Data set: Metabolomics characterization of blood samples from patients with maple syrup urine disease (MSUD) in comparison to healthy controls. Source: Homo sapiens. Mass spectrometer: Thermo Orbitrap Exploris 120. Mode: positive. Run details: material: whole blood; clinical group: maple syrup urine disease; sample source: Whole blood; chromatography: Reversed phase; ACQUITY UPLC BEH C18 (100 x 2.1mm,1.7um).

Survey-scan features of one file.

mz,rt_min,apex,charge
179.6293,0.57,4.2e5,-
293.0806,0.57,3.4e5,-
87.0442,0.57,3.0e5,-
115.0391,0.57,2.2e5,-
458.1871,0.57,1.9e5,-
323.9959,0.57,1.7e5,-
676.0563,0.57,1.3e5,-
244.0792,0.57,1.3e5,-
119.0340,0.57,1.3e5,-
234.0608,0.57,1.2e5,-
698.1324,0.57,1.2e5,-
293.1119,0.58,4.4e5,-
255.1453,0.58,2.5e5,-
461.0730,0.58,2.3e5,1
193.0707,0.58,1.6e5,-
230.1135,0.58,1.7e6,1
186.0761,0.58,7.5e5,-
381.9861,0.58,7.3e5,1
117.0678,0.58,4.1e5,-
222.0972,0.58,3.7e5,-
157.0244,0.58,2.8e5,-
518.2961,0.58,2.4e5,-
157.0608,0.58,2.3e5,-
264.1189,0.58,1.9e5,-
769.1702,0.58,1.7e5,1
456.0670,0.58,1.5e5,-
231.1340,0.58,1.5e5,-
179.0485,0.58,1.5e5,-
220.0816,0.58,1.4e5,-
345.1058,0.58,1.4e5,-
639.1041,0.58,1.4e5,-
641.1091,0.58,1.3e5,-
134.0772,0.58,1.2e5,-
349.0176,0.59,1.0e6,1
129.0548,0.59,8.5e5,-
188.1029,0.59,7.2e5,-
69.0334,0.59,5.8e5,-
708.2563,0.59,3.5e5,-
99.0443,0.59,3.1e5,-
337.1605,0.59,2.4e5,-
165.0758,0.59,2.4e5,-
293.0649,0.59,2.3e5,-
205.1183,0.59,1.3e5,-
182.1023,0.59,4.3e5,-
443.9863,0.59,3.1e5,-
396.9808,0.59,2.8e5,-
224.1129,0.59,2.2e5,-
870.3094,0.59,2.1e5,1
546.2033,0.59,1.5e5,-
219.0976,0.60,1.2e6,1
191.1026,0.60,8.5e5,-
214.1186,0.60,2.5e5,-
261.1808,0.60,2.5e5,-
192.0866,0.60,2.1e5,-
276.1687,0.60,1.7e5,-
111.0443,0.60,1.4e5,-
452.9885,0.60,1.3e5,-
392.9851,0.60,1.5e6,-
294.0958,0.60,1.3e6,-
217.0819,0.60,1.1e6,1
350.0154,0.60,9.3e5,1
188.1155,0.60,3.0e5,2
178.0710,0.60,2.4e5,-
649.0998,0.60,2.2e5,-
143.0340,0.60,2.0e5,-
185.0305,0.60,1.7e5,-
584.0892,0.60,1.7e5,-
289.2124,0.60,1.6e5,-
359.0071,0.61,1.1e6,1
394.9832,0.61,8.2e5,1
344.0140,0.61,4.1e5,-
276.1189,0.61,4.0e5,-
238.0921,0.61,3.0e5,-
134.0271,0.61,2.1e5,-
603.1537,0.61,1.9e5,-
636.2460,0.61,1.5e5,-
466.1603,0.61,1.4e5,-
73.2748,0.61,5.4e5,-
384.1500,0.61,3.9e5,-
187.0576,0.61,3.3e5,-
515.2197,0.61,2.9e5,-
543.1325,0.61,2.6e5,-
257.2476,0.61,2.1e5,-
331.0445,0.61,2.0e5,-
361.1655,0.61,1.7e5,-
186.1059,0.61,1.2e5,-
73.2741,0.61,1.2e5,-
390.9881,0.62,1.6e6,1
119.0163,0.62,1.5e6,1
160.0604,0.62,1.2e6,1
238.0380,0.62,6.4e5,-
638.1003,0.62,4.9e5,-
647.1025,0.62,3.2e5,-
487.1659,0.62,2.1e5,-
315.0679,0.62,1.9e5,-
523.2068,0.62,1.6e5,-
180.1309,0.62,1.4e5,-
686.0059,0.62,1.2e5,-
797.2675,0.62,2.3e5,1
331.0455,0.62,2.2e5,-
393.9874,0.62,2.1e5,-
232.1024,0.62,1.8e5,-
367.9914,0.62,1.7e5,-
407.1662,0.62,1.7e5,-
646.0451,0.62,1.5e5,-
288.1942,0.62,1.4e5,-
651.0986,0.62,1.3e5,-
274.1031,0.62,5.4e5,-
100.0759,0.62,2.3e5,-
347.0178,0.62,1.8e5,-
83.0856,0.62,1.5e5,-
88.0839,0.62,1.3e5,-
330.0585,0.63,2.5e5,-
283.2632,0.63,1.9e5,-
314.0846,0.63,1.7e5,-
608.0893,0.63,1.2e6,1
522.2034,0.63,7.5e5,-
231.6008,0.63,7.0e5,-
112.0505,0.63,3.0e5,-
462.1944,0.63,2.9e5,-
527.1585,0.63,2.6e5,1
202.1550,0.63,2.0e5,-
190.1186,0.63,1.5e5,-
244.1292,0.63,1.3e5,-
210.0431,0.63,1.3e5,-
236.1129,0.63,1.3e5,-
346.0203,0.63,1.2e5,-
136.0428,0.64,7.4e5,-
292.1031,0.64,3.8e5,-
324.0589,0.64,3.3e5,-
277.1031,0.64,2.1e5,-
723.1639,0.64,2.0e5,-
91.0575,0.64,1.5e5,-
245.0770,0.64,1.3e5,-
121.0121,0.64,1.5e5,-
308.0643,0.65,1.4e6,1
124.0160,0.65,1.5e5,-
341.0033,0.65,1.3e6,-
293.0893,0.65,1.1e6,-
263.0875,0.65,6.6e5,1
205.1183,0.65,3.0e5,-
237.1578,0.65,1.8e5,2
294.1115,0.65,1.6e5,-
377.1303,0.65,1.4e5,-
413.1778,0.65,1.2e5,-
198.0873,0.66,3.5e5,1
302.0192,0.66,2.7e5,-
110.0602,0.66,2.5e5,-
277.0684,0.66,2.4e5,-
297.0826,0.66,2.0e5,-
450.1832,0.66,1.8e5,-
233.1496,0.66,1.7e5,-
217.1295,0.66,1.3e5,-
720.1278,0.66,4.7e5,1
144.1059,0.66,3.8e5,-
765.2102,0.66,2.3e5,-
292.1143,0.66,2.2e5,-
293.1180,0.66,1.9e5,-
141.0660,0.66,1.7e5,-
175.1077,0.66,1.5e6,-
237.0635,0.66,9.8e5,2
134.0449,0.66,6.6e5,-
246.0907,0.66,5.7e5,-
409.5645,0.66,3.4e5,2
495.1017,0.66,3.1e5,-
131.0816,0.66,2.4e5,-
292.0584,0.66,2.3e5,-
171.0764,0.66,2.2e5,-
170.0964,0.66,1.9e5,-
257.6711,0.66,1.6e5,-
257.0534,0.66,1.3e5,-
362.0764,0.67,1.7e6,-
177.0506,0.67,9.9e5,1
855.0665,0.67,3.1e5,-
153.0216,0.67,2.3e5,-
402.0822,0.67,1.7e5,-
185.6296,0.67,1.7e5,-
818.1223,0.67,1.5e5,-
201.0159,0.67,8.7e5,-
465.9927,0.67,7.5e5,1
189.0870,0.67,6.8e5,-
217.1183,0.67,6.4e5,1
265.0424,0.67,2.8e5,-
511.0757,0.67,2.3e5,-
900.1498,0.67,2.2e5,1
189.1234,0.67,1.8e5,-
686.6344,0.67,1.2e5,-
454.4926,0.67,1.2e5,-
450.0188,0.68,5.6e5,1
176.1281,0.68,4.5e5,-
131.1180,0.68,2.1e5,-
320.1090,0.68,1.9e5,-
234.1448,0.68,1.7e5,-
301.1138,0.68,1.4e5,-
146.0924,0.68,1.4e5,-
216.1524,0.68,3.0e5,-
128.0707,0.68,1.8e5,-
363.0799,0.68,1.7e5,-
170.0812,0.68,1.4e5,-
132.0769,0.69,9.8e5,-
157.0108,0.69,3.7e5,-
173.0921,0.69,3.4e5,-
263.1239,0.69,2.6e5,-
232.1292,0.69,2.4e5,-
161.0921,0.69,2.3e5,-
316.0774,0.69,1.3e5,-
287.2445,0.69,1.3e5,-
159.0400,0.69,1.3e5,-
223.0637,0.69,8.3e5,-
526.9539,0.69,4.2e5,-
773.0390,0.69,1.9e5,-
254.6072,0.69,1.4e5,-
246.1084,0.70,2.3e5,-
224.0632,0.70,1.9e5,-
255.1453,0.70,1.9e5,-
262.1033,0.70,1.9e5,-
148.0968,0.70,1.8e5,-
577.9669,0.70,2.5e5,-
306.1299,0.70,1.9e5,-
549.9720,0.71,2.8e5,-
317.0839,0.71,2.2e5,-
216.1231,0.71,1.6e5,-
118.1228,0.71,1.6e5,-
85.0649,0.71,1.4e5,-
231.0976,0.71,8.8e5,1
203.1026,0.71,2.0e5,-
223.6341,0.71,1.6e6,2
247.0925,0.71,4.1e5,1
446.2611,0.71,2.7e5,1
148.0427,0.72,1.3e6,1
188.1281,0.72,2.5e5,-
362.9853,0.72,2.8e5,-
351.1509,0.72,1.3e5,-
130.0864,0.73,1.3e6,1
335.0639,0.73,8.3e5,1
256.1041,0.73,1.6e5,-
74.0964,0.73,1.1e6,-
606.0848,0.73,6.0e5,-
148.0605,0.73,4.7e5,-
73.0284,0.73,2.7e5,-
246.1813,0.73,2.5e5,-
148.9758,0.73,2.0e5,-
667.2295,0.73,2.0e5,1
106.0501,0.73,1.4e5,-
705.1856,0.73,1.2e5,-
259.0925,0.74,5.8e5,1
448.2905,0.74,3.4e5,-
205.0819,0.74,2.8e5,-
684.2560,0.74,1.9e5,1
649.2191,0.74,1.5e5,-
307.1135,0.74,1.5e5,-
434.1229,0.75,2.1e5,-
210.0708,0.75,1.8e5,-
304.9222,0.75,1.6e5,-
258.1085,0.75,1.4e5,-
308.0526,0.75,1.3e5,-
325.0432,0.75,7.4e5,1
293.0892,0.75,6.8e5,-
466.1352,0.75,6.4e5,1
136.0618,0.75,3.1e5,-
194.0481,0.75,2.8e5,-
143.0816,0.75,2.4e5,-
205.1183,0.75,2.4e5,-
187.0713,0.75,2.2e5,-
102.9705,0.75,2.0e5,-
152.0376,0.75,1.9e5,-
229.1183,0.75,1.8e5,-
292.6508,0.75,1.7e5,-
175.0313,0.75,1.3e5,-
195.4361,0.75,1.3e5,-
152.0567,0.75,9.3e5,1
101.0963,0.75,5.6e5,-
248.1129,0.75,5.3e5,-
432.0568,0.75,3.9e5,-
200.9724,0.75,3.5e5,-
185.9986,0.76,3.6e5,-
84.9598,0.76,2.8e5,-
187.9957,0.76,1.4e5,-
95.0163,0.76,9.9e5,-
288.9486,0.76,1.8e5,-
277.1031,0.77,1.6e6,1
365.8835,0.77,2.0e5,-
340.0941,0.77,1.8e5,-
224.0680,0.77,1.4e5,-
174.0761,0.77,4.1e5,-
206.6534,0.77,3.4e5,-
101.0600,0.77,3.0e5,-
146.0271,0.77,1.8e5,-
105.0035,0.77,1.7e5,-
276.1190,0.78,8.9e5,1
120.0905,0.78,6.4e5,-
119.0921,0.78,4.4e5,-
444.0316,0.78,3.2e5,-
206.0482,0.78,2.6e5,-
201.1234,0.78,1.5e5,-
254.0913,0.78,1.5e5,-
193.0359,0.78,1.5e5,-
163.9650,0.78,1.4e5,-
442.1222,0.78,1.4e5,-
167.0927,0.78,1.3e5,-
474.1039,0.78,1.0e6,1
348.1053,0.78,6.3e5,-
180.0325,0.78,4.0e5,-
178.0532,0.78,3.6e5,-
306.0949,0.78,1.8e5,-
143.9590,0.78,1.7e5,-
601.7190,0.78,1.5e5,2
291.0972,0.79,1.1e6,2
119.0835,0.79,1.1e6,-
141.0659,0.79,5.6e5,-
378.1157,0.79,4.6e5,-
409.1817,0.79,4.4e5,1
288.0843,0.79,3.1e5,-
232.0816,0.79,2.7e5,-
202.0387,0.79,2.0e5,-
435.1359,0.79,1.4e5,-
382.0915,0.79,1.3e5,-
173.0669,0.79,1.2e6,-
384.0456,0.79,1.1e6,-
463.0886,0.79,1.1e6,1
140.0682,0.79,5.5e5,-
580.1677,0.79,3.6e5,1
339.0701,0.79,3.6e5,-
581.1873,0.79,3.4e5,1
235.1652,0.79,2.5e5,-
130.0612,0.79,2.3e5,-
725.1684,0.79,2.2e5,-
684.1415,0.79,1.9e5,-
377.1000,0.79,1.6e5,-
146.1176,0.80,8.5e5,-
606.9203,0.80,2.7e5,-
587.2296,0.80,2.0e5,-
334.1247,0.80,1.5e5,-
181.0529,0.80,1.1e6,-
231.0975,0.80,1.0e6,-
298.1318,0.80,9.7e5,-
370.0524,0.80,7.2e5,-
208.0638,0.80,6.9e5,-
320.1451,0.80,6.2e5,-
386.0265,0.80,5.0e5,-
542.0687,0.80,3.4e5,-
207.0434,0.80,2.6e5,-
158.9613,0.80,2.2e5,-
290.1348,0.80,2.1e5,-
324.1221,0.80,2.1e5,-
273.6536,0.80,2.0e5,-
245.0768,0.80,9.8e5,1
520.3119,0.80,6.6e5,1
178.0862,0.80,3.3e5,-
207.1549,0.80,2.6e5,-
521.1144,0.80,2.4e5,-
746.0885,0.80,2.4e5,-
163.0424,0.80,1.9e5,-
363.5394,0.80,1.7e5,-
190.1073,0.81,8.5e5,-
77.3469,0.81,8.1e5,-
144.1019,0.81,6.6e5,-
160.0427,0.81,3.2e5,-
581.1603,0.81,3.1e5,-
375.1986,0.81,2.6e5,-
236.1680,0.81,2.3e5,-
188.1030,0.81,2.1e5,-
260.1242,0.81,2.1e5,-
270.0737,0.81,1.9e5,-
444.2072,0.81,1.9e5,-
223.1442,0.81,1.6e5,-
388.0139,0.81,1.2e5,-
189.0870,0.81,1.2e6,-
712.1128,0.81,8.8e5,1
186.1124,0.81,8.6e5,-
136.0624,0.81,5.6e5,-
246.1449,0.81,5.4e5,-
87.0180,0.81,4.9e5,-
776.0842,0.81,3.9e5,1
136.0603,0.81,3.9e5,-
219.0976,0.81,3.1e5,-
209.0557,0.81,2.8e5,-
172.0605,0.81,2.2e5,-
217.1295,0.81,2.2e5,-
579.0736,0.81,2.0e5,-
269.1245,0.81,1.9e5,-
156.0768,0.81,1.8e5,-
392.1300,0.81,1.8e5,-
232.1009,0.81,1.3e5,-
565.5416,0.81,1.2e5,-
219.1339,0.82,8.7e5,-
452.1334,0.82,8.0e5,-
269.1609,0.82,4.3e5,-
247.0925,0.82,4.1e5,-
478.1338,0.82,3.6e5,-
173.0920,0.82,3.5e5,-
405.0115,0.82,3.5e5,-
496.1441,0.82,3.4e5,-
115.0504,0.82,2.4e5,-
233.6422,0.82,2.4e5,-
753.0216,0.82,2.3e5,-
458.2611,0.82,2.1e5,-
487.1496,0.82,2.1e5,-
302.0806,0.82,2.0e5,-
446.2611,0.82,2.0e5,-
